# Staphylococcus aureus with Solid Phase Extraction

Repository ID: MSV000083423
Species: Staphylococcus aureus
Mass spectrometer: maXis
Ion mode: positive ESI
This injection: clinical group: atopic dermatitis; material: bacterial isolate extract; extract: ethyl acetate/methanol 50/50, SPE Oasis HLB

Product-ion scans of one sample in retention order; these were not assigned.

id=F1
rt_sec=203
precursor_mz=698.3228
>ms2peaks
120.081|27
171.075|60
185.089|51
189.084|23
213.105|25
217.080|94
218.082|26
226.117|24
229.153|100
230.120|29
253.100|28
263.149|32
288.109|25
307.132|29
343.164|27
351.153|36
365.182|30
386.256|24
395.164|24
419.187|25
436.187|24
440.247|60
462.238|61
491.229|41
537.248|34
538.242|25
690.343|28
698.332|44
END

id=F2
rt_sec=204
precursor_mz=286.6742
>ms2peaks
86.096|62
91.050|6
98.037|11
98.061|6
111.114|7
120.079|100
121.086|8
126.050|11
127.097|8
132.102|18
144.144|9
167.120|24
169.132|22
170.144|9
195.117|26
196.111|10
197.125|57
198.132|13
217.134|8
218.092|6
219.156|13
225.123|9
241.104|13
245.131|17
247.037|8
266.178|6
270.235|6
279.169|6
END

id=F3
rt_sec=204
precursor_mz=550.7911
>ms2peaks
116.068|41
117.957|18
120.082|24
133.967|28
181.031|19
205.092|20
209.119|19
211.145|27
212.112|19
217.081|20
217.134|26
230.112|100
231.099|20
235.146|63
257.122|19
263.134|19
279.122|18
279.147|20
289.108|26
330.142|26
354.212|20
372.183|20
381.017|19
441.249|21
466.285|18
468.303|21
483.211|19
526.999|20
END

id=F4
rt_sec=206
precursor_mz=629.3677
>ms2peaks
106.066|26
127.084|35
155.082|27
183.085|36
183.149|43
211.137|36
212.144|22
217.131|28
221.162|22
226.118|28
229.166|24
239.092|24
253.077|34
261.153|23
284.121|25
306.165|21
328.201|23
328.223|31
340.046|35
383.170|22
401.202|35
413.243|23
444.198|25
508.158|23
509.239|25
605.314|32
627.238|27
629.366|100
END

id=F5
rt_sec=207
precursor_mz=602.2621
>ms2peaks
116.071|53
117.068|13
156.104|19
182.085|13
185.090|13
217.133|63
218.137|25
236.119|14
243.065|15
245.127|52
246.110|15
256.099|17
263.140|20
300.184|13
302.146|15
309.197|13
335.140|15
338.196|15
340.124|37
341.134|23
360.192|76
360.663|14
362.149|13
378.188|13
459.205|22
487.194|59
488.195|29
602.261|100
END

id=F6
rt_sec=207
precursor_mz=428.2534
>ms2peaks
113.048|18
124.117|34
169.127|24
170.137|31
171.113|22
197.130|18
199.104|59
217.136|18
225.100|19
226.149|25
254.062|25
263.129|100
265.134|21
295.180|24
297.185|20
298.173|30
310.138|17
358.971|28
360.183|59
361.188|58
365.250|22
369.244|21
376.933|18
379.230|30
379.257|26
397.235|23
397.271|26
397.346|24
END

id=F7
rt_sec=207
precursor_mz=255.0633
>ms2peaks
86.098|21
171.170|14
172.088|14
181.069|22
197.114|12
199.074|30
227.072|15
255.064|100
END

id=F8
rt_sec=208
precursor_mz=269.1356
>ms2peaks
90.056|11
194.915|6
213.108|9
229.216|14
239.237|7
269.132|100
END

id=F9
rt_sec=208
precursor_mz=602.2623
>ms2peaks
116.067|12
166.090|17
167.075|19
169.129|15
178.134|19
182.075|18
199.101|17
211.144|17
213.054|13
217.137|56
230.107|11
244.082|14
245.124|67
246.127|22
263.148|11
300.186|14
310.829|15
340.128|58
354.161|12
360.193|100
361.202|29
363.184|15
393.172|12
418.071|14
487.197|37
488.207|27
550.281|12
602.257|71
END

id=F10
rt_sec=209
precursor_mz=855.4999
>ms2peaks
171.141|19
195.075|19
199.083|18
201.112|20
235.107|20
252.133|18
263.148|25
270.179|26
274.091|18
280.168|36
296.186|32
298.176|27
300.199|26
326.211|24
360.189|100
361.192|47
391.211|19
397.262|52
398.257|21
464.085|20
490.312|21
496.328|30
527.281|21
532.133|27
542.269|19
595.286|20
686.259|21
769.419|18
END

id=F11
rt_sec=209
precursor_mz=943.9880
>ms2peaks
129.051|16
213.121|23
226.120|10
244.140|10
267.119|11
324.062|10
351.100|13
407.221|11
413.146|10
431.233|14
449.200|9
453.247|12
457.158|11
474.205|13
481.280|8
528.285|14
582.226|9
646.212|9
687.305|9
707.868|11
718.409|10
797.286|14
811.247|8
818.635|10
837.421|9
886.857|10
900.368|9
943.989|100
END

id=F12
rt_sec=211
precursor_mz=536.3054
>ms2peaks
87.097|14
173.041|11
204.070|11
205.101|8
229.154|44
266.033|6
277.124|5
281.143|12
290.127|5
311.203|8
326.206|100
327.201|10
332.119|6
350.150|5
359.060|13
372.155|4
393.200|12
398.997|6
432.200|8
493.226|10
503.273|9
533.286|5
536.313|11
END

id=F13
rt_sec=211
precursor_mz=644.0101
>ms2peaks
173.068|33
173.125|36
203.100|18
210.172|24
213.124|97
214.126|23
215.126|18
228.159|18
231.035|20
263.142|18
284.125|19
291.222|21
304.974|19
321.107|22
326.199|21
344.171|22
348.152|18
351.212|31
390.687|29
393.136|22
421.223|19
429.225|22
431.179|18
444.187|18
478.250|18
532.314|19
642.228|28
644.008|100
END

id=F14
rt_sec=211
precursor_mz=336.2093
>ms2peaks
86.096|23
87.097|6
120.042|4
120.080|100
121.087|7
126.055|22
132.101|37
133.077|7
133.097|4
167.120|9
169.127|5
171.146|58
172.144|5
173.041|4
195.114|20
197.110|4
197.134|12
199.141|38
201.151|4
212.136|6
217.135|4
245.129|8
263.135|8
268.009|5
279.164|10
296.196|23
314.181|11
END

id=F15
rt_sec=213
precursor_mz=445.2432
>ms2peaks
115.086|9
137.075|9
140.066|8
187.088|12
217.135|9
229.126|9
229.153|77
230.156|11
231.151|9
233.080|9
233.133|15
235.140|100
236.154|12
245.129|19
255.145|11
263.138|70
269.110|9
286.172|27
304.137|9
314.673|11
315.171|8
325.207|14
328.121|9
360.218|10
383.151|8
383.227|34
399.209|13
445.247|9
END

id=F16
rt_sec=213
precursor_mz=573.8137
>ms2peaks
120.082|17
124.114|15
126.052|17
171.149|87
172.149|15
195.107|28
199.141|100
200.146|23
217.136|16
227.101|24
244.182|14
344.167|22
345.178|25
383.208|15
384.219|16
413.243|13
449.237|18
472.287|18
474.750|51
475.237|57
480.195|19
480.258|24
494.234|17
504.276|19
508.228|22
527.260|14
565.174|17
573.818|13
END

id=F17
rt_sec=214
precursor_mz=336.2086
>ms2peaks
86.096|28
98.061|6
99.060|4
120.079|95
121.083|14
126.044|5
126.058|7
132.101|100
133.105|8
167.112|7
169.128|5
171.149|49
172.152|7
195.114|12
197.125|9
199.144|46
212.138|12
217.128|11
245.128|9
279.165|11
294.179|8
296.191|24
297.190|6
314.185|27
END

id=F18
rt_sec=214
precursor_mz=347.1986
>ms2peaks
95.068|12
103.055|7
139.058|13
151.122|7
168.128|14
171.148|100
172.152|12
188.065|12
199.101|6
199.145|66
200.154|10
203.023|7
217.070|18
217.139|8
221.121|7
227.932|8
235.108|10
247.098|8
273.783|4
285.117|11
330.966|5
334.168|10
336.168|7
343.874|9
345.151|9
END

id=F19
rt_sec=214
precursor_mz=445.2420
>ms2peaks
118.085|10
136.073|28
171.058|12
183.147|9
197.131|8
217.134|46
229.157|71
230.159|16
231.148|11
235.141|100
236.134|16
241.168|10
245.129|34
249.091|9
263.137|73
264.136|14
267.097|9
274.149|10
282.171|10
286.171|29
288.181|10
314.686|9
360.189|10
371.199|12
378.156|12
383.227|30
384.231|12
399.192|12
END

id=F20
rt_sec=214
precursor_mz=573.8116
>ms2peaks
115.037|16
126.054|21
171.148|100
174.081|21
175.035|16
195.110|34
199.121|17
199.145|42
226.114|16
229.152|47
282.131|17
297.195|18
344.192|21
355.151|18
358.135|17
366.152|26
385.753|16
450.260|18
456.247|17
472.248|22
478.455|16
480.252|24
481.256|18
494.298|16
523.279|16
527.276|18
550.220|16
553.255|19
END

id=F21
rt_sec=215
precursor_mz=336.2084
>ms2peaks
86.099|14
98.060|20
120.077|69
121.081|22
124.013|10
126.050|12
132.101|82
148.073|9
167.118|17
169.137|23
171.146|100
197.124|22
199.146|59
212.138|14
213.117|8
217.133|12
245.131|14
266.188|15
266.998|9
279.151|9
279.174|19
280.151|8
294.177|10
295.193|10
296.196|20
299.054|8
314.188|16
315.181|8
END

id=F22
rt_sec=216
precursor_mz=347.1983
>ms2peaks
97.063|44
171.148|100
199.139|29
199.154|29
221.152|23
227.170|29
235.095|39
236.114|30
259.041|28
279.144|47
323.949|12
336.118|19
337.162|30
342.187|42
END

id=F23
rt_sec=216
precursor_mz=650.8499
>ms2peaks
116.069|26
197.133|15
213.073|11
213.126|12
229.122|12
229.156|22
230.111|100
231.119|24
240.096|13
240.168|17
255.127|13
263.138|13
275.147|14
280.962|11
300.188|25
311.127|11
338.219|13
360.190|12
409.171|13
449.273|11
451.030|12
498.252|11
521.247|15
528.265|15
531.548|13
535.379|13
577.364|13
628.043|18
END

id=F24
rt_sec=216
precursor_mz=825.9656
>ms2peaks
139.029|8
154.997|9
171.118|8
183.149|9
193.096|12
213.086|9
217.087|11
229.148|8
241.935|8
245.891|16
264.886|9
273.131|8
328.224|9
390.170|9
401.183|8
464.214|10
467.934|8
543.984|9
563.935|8
581.958|8
590.305|11
630.020|8
650.383|9
673.951|9
693.935|9
747.026|10
780.966|10
825.966|100
END

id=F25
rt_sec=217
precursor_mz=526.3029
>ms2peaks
98.098|15
141.051|9
156.081|11
168.076|8
169.134|10
171.084|13
182.092|11
184.102|10
199.077|9
200.142|8
214.043|11
215.139|21
227.154|32
228.156|9
229.135|11
263.133|9
267.148|11
284.176|12
302.152|9
312.170|29
330.183|10
342.180|13
367.183|8
395.222|39
395.251|20
413.216|10
509.288|9
526.305|100
END

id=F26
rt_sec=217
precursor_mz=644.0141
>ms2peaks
155.080|39
157.089|20
183.145|48
186.081|25
211.139|32
212.147|23
213.119|22
217.130|23
230.113|24
245.131|37
245.183|20
268.164|19
302.148|45
312.198|20
342.234|100
343.237|36
365.002|19
371.207|35
392.214|19
400.199|38
410.202|29
429.705|24
474.258|20
480.102|20
489.297|25
509.684|20
512.292|34
629.283|27
END

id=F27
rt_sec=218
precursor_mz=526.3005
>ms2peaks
121.079|28
144.081|43
157.085|69
158.086|33
167.073|31
171.091|29
172.102|45
213.121|31
227.126|32
227.152|61
229.154|28
245.120|33
255.122|27
255.146|27
256.145|26
263.127|26
284.167|23
289.167|22
312.174|100
313.165|27
314.168|43
377.020|24
386.162|30
395.232|50
396.240|36
413.215|51
487.179|29
507.500|28
END

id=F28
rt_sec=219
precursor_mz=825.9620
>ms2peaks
213.124|9
247.927|9
249.931|9
261.102|9
263.890|7
274.153|7
277.100|9
297.922|8
299.929|11
321.150|8
340.161|6
359.896|6
360.890|8
363.177|7
453.285|6
461.200|8
473.219|6
487.044|10
500.185|6
555.334|9
581.931|12
582.252|7
584.882|7
687.371|7
687.625|8
690.914|7
693.926|8
825.962|100
END

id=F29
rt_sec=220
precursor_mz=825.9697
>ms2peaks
166.028|14
227.864|12
229.153|14
238.957|9
243.893|9
245.120|10
245.885|12
247.883|11
250.931|11
288.120|10
321.928|12
337.890|14
347.066|17
358.189|17
415.203|9
425.002|9
445.920|9
454.215|11
469.926|9
471.187|14
542.180|13
574.266|12
586.301|10
631.090|12
640.316|12
668.242|11
797.407|10
825.967|100
END

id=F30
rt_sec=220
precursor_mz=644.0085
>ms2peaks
96.919|21
102.050|32
115.982|35
116.066|24
179.101|38
244.130|28
266.107|25
270.122|16
284.120|23
300.184|20
302.145|27
326.200|20
342.244|17
343.185|29
360.199|17
394.963|18
399.206|18
427.287|12
438.261|24
489.291|21
512.281|20
526.351|12
537.221|20
544.219|13
554.328|25
565.968|14
606.255|17
644.006|100
END

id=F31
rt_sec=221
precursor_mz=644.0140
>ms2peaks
183.143|14
213.142|14
217.076|20
218.023|16
245.032|16
286.185|13
297.079|14
299.173|13
317.050|15
339.216|11
342.239|14
366.192|9
401.192|15
402.182|14
403.255|11
408.213|19
435.294|14
462.262|15
482.369|17
519.281|17
574.329|9
607.244|4
610.337|19
628.189|11
637.086|19
640.390|16
644.013|100
END

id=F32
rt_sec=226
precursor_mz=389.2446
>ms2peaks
188.147|100
230.115|75
231.153|66
267.915|70
273.156|76
287.941|88
308.160|43
349.038|67
372.221|97
386.356|28
387.221|75
END

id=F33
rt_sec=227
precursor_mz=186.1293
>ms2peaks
163.116|100
181.133|26
186.129|70
END

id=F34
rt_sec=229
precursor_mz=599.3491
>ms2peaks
169.132|5
197.128|11
217.132|7
230.110|16
245.124|6
296.196|6
298.176|6
331.161|9
376.224|9
473.274|100
474.278|30
475.283|5
572.345|9
END

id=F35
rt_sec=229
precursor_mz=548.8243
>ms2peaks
167.080|6
169.138|9
195.114|9
197.128|25
202.119|13
212.097|9
217.135|14
228.128|7
230.111|13
245.120|6
248.901|6
263.139|8
265.139|8
279.170|17
296.196|12
310.139|11
314.185|9
342.177|8
360.194|8
361.226|6
376.224|33
395.263|16
396.272|7
439.297|8
473.273|100
474.278|23
508.281|10
525.312|23
END

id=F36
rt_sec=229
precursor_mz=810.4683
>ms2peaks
263.137|28
360.190|100
361.194|23
459.255|8
638.357|6
END

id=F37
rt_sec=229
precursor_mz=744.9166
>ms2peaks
169.136|22
170.133|7
197.125|19
202.122|9
207.064|8
226.147|16
229.152|100
230.152|7
231.098|9
231.149|10
244.124|9
252.134|8
291.149|9
310.212|9
324.210|8
337.191|8
338.122|15
352.947|8
367.220|7
407.239|8
409.218|11
435.231|8
437.201|17
550.275|12
551.078|8
652.319|9
683.389|8
735.934|8
END

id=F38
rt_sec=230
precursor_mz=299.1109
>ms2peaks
96.095|100
239.228|57
257.249|48
258.178|40
258.251|63
259.124|62
297.159|65
END

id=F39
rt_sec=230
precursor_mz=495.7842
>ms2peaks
132.098|25
153.106|25
169.128|79
171.112|88
197.130|43
199.106|100
215.137|26
235.108|40
271.176|25
285.111|24
290.152|24
296.201|24
298.173|28
299.178|25
300.183|24
338.190|35
376.214|26
382.182|33
383.181|27
389.254|29
397.244|41
417.250|33
433.225|35
473.266|40
474.280|28
486.781|30
490.268|28
495.787|69
END

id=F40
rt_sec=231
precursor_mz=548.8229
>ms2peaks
86.096|26
88.027|22
167.117|19
169.132|39
197.133|40
200.133|46
209.093|19
217.140|19
228.904|16
234.118|18
245.113|26
245.131|19
247.933|16
264.142|17
267.115|18
286.144|24
296.187|15
314.182|16
326.201|16
329.141|17
342.176|20
360.185|24
361.722|21
362.922|16
459.259|19
473.274|100
474.274|16
475.276|25
END

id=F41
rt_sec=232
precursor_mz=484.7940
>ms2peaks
86.096|32
120.079|9
132.100|100
133.104|10
169.133|7
171.111|7
171.145|9
197.127|18
198.134|7
199.106|15
236.137|6
279.169|25
280.166|12
296.196|14
297.183|14
298.175|45
342.181|14
343.180|6
345.711|33
376.218|9
379.228|6
395.265|8
397.243|47
398.250|6
468.311|8
473.274|33
474.275|19
478.297|7
END

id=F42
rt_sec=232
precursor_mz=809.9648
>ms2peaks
197.128|4
263.138|22
312.186|5
348.156|4
360.130|6
360.190|100
361.191|29
459.257|10
END

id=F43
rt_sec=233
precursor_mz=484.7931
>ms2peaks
86.094|19
120.080|11
132.099|100
133.104|12
169.139|26
195.105|18
198.130|16
245.124|17
263.133|13
279.166|28
296.198|26
297.205|12
299.184|22
327.083|16
340.215|12
343.174|12
346.225|12
369.240|21
397.240|56
405.255|12
419.249|12
450.320|12
469.324|20
473.278|41
474.271|12
475.291|12
475.766|13
478.295|12
END

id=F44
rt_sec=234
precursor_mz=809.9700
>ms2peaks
86.096|4
120.080|4
200.142|5
209.126|5
231.127|4
263.136|35
308.193|7
309.210|5
325.186|5
339.221|4
342.246|4
360.191|100
361.193|28
459.258|5
524.258|6
555.177|4
561.204|4
638.352|5
696.375|4
727.315|4
789.422|5
END

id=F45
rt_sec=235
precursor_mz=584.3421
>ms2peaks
126.056|18
171.115|11
197.155|10
198.143|12
250.909|20
251.158|14
255.874|15
263.111|16
264.138|14
326.838|6
360.191|100
361.193|40
362.927|11
393.013|16
413.045|8
484.250|21
494.001|15
496.267|11
504.680|6
523.315|16
540.982|10
565.071|7
END

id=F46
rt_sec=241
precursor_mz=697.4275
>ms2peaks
98.092|7
195.113|10
197.157|34
198.170|15
199.170|12
223.088|14
245.124|11
267.056|12
279.181|8
331.212|9
342.183|14
376.224|11
386.199|8
419.265|9
448.175|7
472.304|7
473.274|100
474.204|7
474.274|15
529.320|7
536.125|10
545.218|7
549.255|9
588.319|7
610.374|10
628.287|8
629.047|6
697.430|49
END

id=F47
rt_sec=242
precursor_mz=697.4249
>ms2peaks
98.096|23
127.040|17
150.096|21
195.111|15
199.145|17
217.138|10
225.163|21
229.154|22
245.121|35
279.164|19
280.176|15
316.069|15
323.203|9
336.147|16
344.174|26
360.181|12
374.938|14
376.219|13
377.216|22
383.192|12
388.826|12
438.244|12
473.274|100
474.273|34
475.260|11
620.367|17
695.358|9
697.422|87
END

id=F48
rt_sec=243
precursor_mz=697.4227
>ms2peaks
143.980|13
163.048|23
217.131|24
225.161|39
272.103|13
277.120|13
312.202|23
322.207|23
327.910|15
335.153|25
342.176|15
344.130|12
344.176|13
346.175|14
353.120|19
376.219|17
409.261|11
421.183|27
425.212|10
440.856|19
467.196|16
473.221|31
473.275|100
473.330|14
474.222|13
474.281|17
694.419|12
697.428|21
END

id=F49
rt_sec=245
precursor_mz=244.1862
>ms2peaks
135.113|23
156.134|8
174.136|10
180.168|40
181.165|40
198.154|25
201.191|17
208.175|21
225.250|18
226.178|100
226.824|9
227.046|5
227.181|39
244.187|39
END

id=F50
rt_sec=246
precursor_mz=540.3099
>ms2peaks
86.094|17
120.079|9
132.102|37
169.133|25
172.110|7
197.126|15
266.112|11
279.169|12
292.115|10
296.196|8
310.132|22
342.178|30
376.222|9
381.211|15
395.260|22
409.205|25
413.262|7
424.747|7
427.275|8
441.246|10
473.271|100
474.275|33
480.279|14
481.270|7
492.315|15
508.274|42
509.284|15
540.309|8
END

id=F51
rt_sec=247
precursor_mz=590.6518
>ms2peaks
88.038|7
155.114|11
167.090|9
167.114|8
183.105|16
183.147|16
184.117|8
199.144|9
200.138|100
201.145|22
211.145|12
213.090|8
228.131|25
245.125|8
278.155|16
278.188|60
293.181|7
330.164|10
331.071|8
352.131|19
355.686|7
359.127|11
380.122|11
403.161|9
429.219|9
476.193|7
522.264|8
552.268|8
END
